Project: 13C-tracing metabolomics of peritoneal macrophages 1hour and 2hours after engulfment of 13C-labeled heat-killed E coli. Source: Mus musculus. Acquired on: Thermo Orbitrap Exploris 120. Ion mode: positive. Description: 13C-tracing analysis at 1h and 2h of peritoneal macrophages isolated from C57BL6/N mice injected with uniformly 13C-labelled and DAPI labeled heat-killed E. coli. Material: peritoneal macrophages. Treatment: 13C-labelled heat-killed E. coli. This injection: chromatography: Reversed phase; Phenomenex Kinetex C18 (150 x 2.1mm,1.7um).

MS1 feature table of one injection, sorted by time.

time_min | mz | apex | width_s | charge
2.12 | 515.137 | 8.4e4 | 2 | -
2.12 | 114.074 | 6.7e4 | 1 | -
2.12 | 357.301 | 6.2e4 | 8 | -
2.12 | 295.118 | 5.6e5 | 2 | -
2.12 | 94.600 | 3.6e5 | 2 | -
2.12 | 407.346 | 3.1e5 | 22 | -
2.12 | 549.380 | 2.2e5 | 2 | 2
2.12 | 529.844 | 2.2e5 | 2 | -
2.12 | 165.076 | 2.0e5 | 2 | -
2.12 | 555.318 | 1.8e5 | 2 | -
2.12 | 271.188 | 1.2e5 | 2 | -
2.12 | 681.496 | 1.1e5 | 4 | 2
2.12 | 551.857 | 1.1e5 | 1 | 2
2.12 | 236.069 | 1.1e5 | 2 | -
2.12 | 572.359 | 1.0e5 | 1 | -
2.12 | 276.096 | 1.0e5 | 2 | -
2.12 | 100.086 | 9.3e4 | 2 | -
2.12 | 573.168 | 8.2e4 | 2 | -
2.12 | 502.280 | 8.2e4 | 2 | -
2.12 | 109.299 | 7.5e4 | 3 | -
2.13 | 295.190 | 2.7e5 | 1 | -
2.13 | 476.373 | 2.4e5 | 2 | 1
2.13 | 476.265 | 2.2e5 | 2 | 1
2.13 | 455.166 | 2.2e5 | 2 | -
2.13 | 488.301 | 1.6e5 | 2 | -
2.13 | 836.526 | 1.6e5 | 2 | -
2.13 | 277.096 | 1.5e5 | 2 | -
2.13 | 495.152 | 1.2e5 | 3 | -
2.13 | 80.037 | 1.2e5 | 9 | -
2.13 | 636.460 | 8.0e4 | 5 | -
2.13 | 517.137 | 7.9e4 | 2 | -
2.13 | 279.232 | 7.0e4 | 8 | -
2.13 | 683.973 | 6.0e4 | 4 | -
2.13 | 402.358 | 8.6e5 | 2 | 1
2.13 | 505.353 | 5.1e5 | 2 | 2
2.13 | 753.563 | 4.7e5 | 24 | 1
2.13 | 507.831 | 4.3e5 | 2 | 2
2.13 | 344.289 | 3.5e5 | 17 | -
2.13 | 499.281 | 3.0e5 | 3 | 1
2.13 | 545.286 | 2.9e5 | 3 | -
2.13 | 527.367 | 2.9e5 | 2 | 2
2.13 | 446.254 | 2.4e5 | 3 | -
2.13 | 517.291 | 2.3e5 | 3 | 1
2.13 | 472.269 | 2.1e5 | 3 | -
2.13 | 785.589 | 1.8e5 | 15 | -
2.13 | 530.324 | 1.6e5 | 2 | -
2.13 | 184.073 | 1.4e5 | 16 | -
2.13 | 719.543 | 1.3e5 | 21 | -
2.13 | 515.275 | 1.3e5 | 3 | -
2.13 | 776.639 | 1.2e5 | 20 | -
2.13 | 720.555 | 1.0e5 | 13 | -
2.13 | 662.461 | 1.0e5 | 3 | -
2.13 | 538.387 | 9.6e4 | 6 | -
2.13 | 570.281 | 7.9e4 | 3 | -
2.13 | 510.309 | 7.3e4 | 1 | -
2.13 | 571.895 | 6.9e4 | 2 | -
2.13 | 765.526 | 5.7e4 | 8 | -
2.14 | 483.340 | 9.9e5 | 2 | 2
2.14 | 705.581 | 6.1e5 | 20 | -
2.14 | 540.307 | 2.9e5 | 2 | -
2.14 | 542.323 | 2.4e5 | 3 | 1
2.14 | 806.570 | 2.0e5 | 21 | -
2.14 | 470.384 | 1.6e5 | 2 | -
2.14 | 407.847 | 1.6e5 | 17 | -
2.14 | 183.174 | 1.1e5 | 6 | -
2.14 | 717.526 | 1.1e5 | 16 | -
2.14 | 283.263 | 9.5e4 | 28 | -
2.14 | 463.805 | 8.1e5 | 2 | 2
2.14 | 485.818 | 5.9e5 | 2 | 2
2.14 | 840.561 | 3.7e5 | 2 | 1
2.14 | 201.185 | 3.0e5 | 2 | -
2.14 | 466.282 | 2.0e5 | 1 | 2
2.14 | 340.321 | 1.7e5 | 3 | -
2.14 | 448.340 | 9.2e4 | 2 | -
2.14 | 373.295 | 8.0e4 | 2 | -
2.14 | 722.597 | 7.2e4 | 17 | -
2.14 | 153.127 | 6.2e4 | 2 | -
2.15 | 439.314 | 1.0e6 | 2 | 2
2.15 | 461.327 | 9.7e5 | 2 | 2
2.15 | 352.291 | 6.9e5 | 18 | 2
2.15 | 759.574 | 2.9e5 | 32 | -
2.15 | 659.482 | 2.4e5 | 4 | 2
2.15 | 444.269 | 2.2e5 | 2 | -
2.15 | 750.624 | 1.8e5 | 21 | -
2.15 | 904.621 | 1.3e5 | 2 | -
2.15 | 815.696 | 1.2e5 | 20 | -
2.15 | 72.081 | 1.1e5 | 5 | -
2.15 | 748.528 | 9.6e4 | 4 | -
2.15 | 87.055 | 9.5e4 | 12 | -
2.15 | 548.275 | 8.8e4 | 2 | -
2.15 | 327.271 | 7.9e4 | 16 | -
2.15 | 79.029 | 7.3e4 | 2 | -
2.15 | 286.310 | 1.2e6 | 3 | 1
2.15 | 441.792 | 9.9e5 | 2 | 2
2.15 | 526.293 | 8.4e5 | 3 | 1
2.15 | 417.301 | 6.1e5 | 2 | 2
2.15 | 328.357 | 3.6e5 | 2 | -
2.15 | 398.340 | 3.1e5 | 19 | -
2.15 | 501.296 | 3.1e5 | 3 | -
2.15 | 860.594 | 2.9e5 | 2 | 1
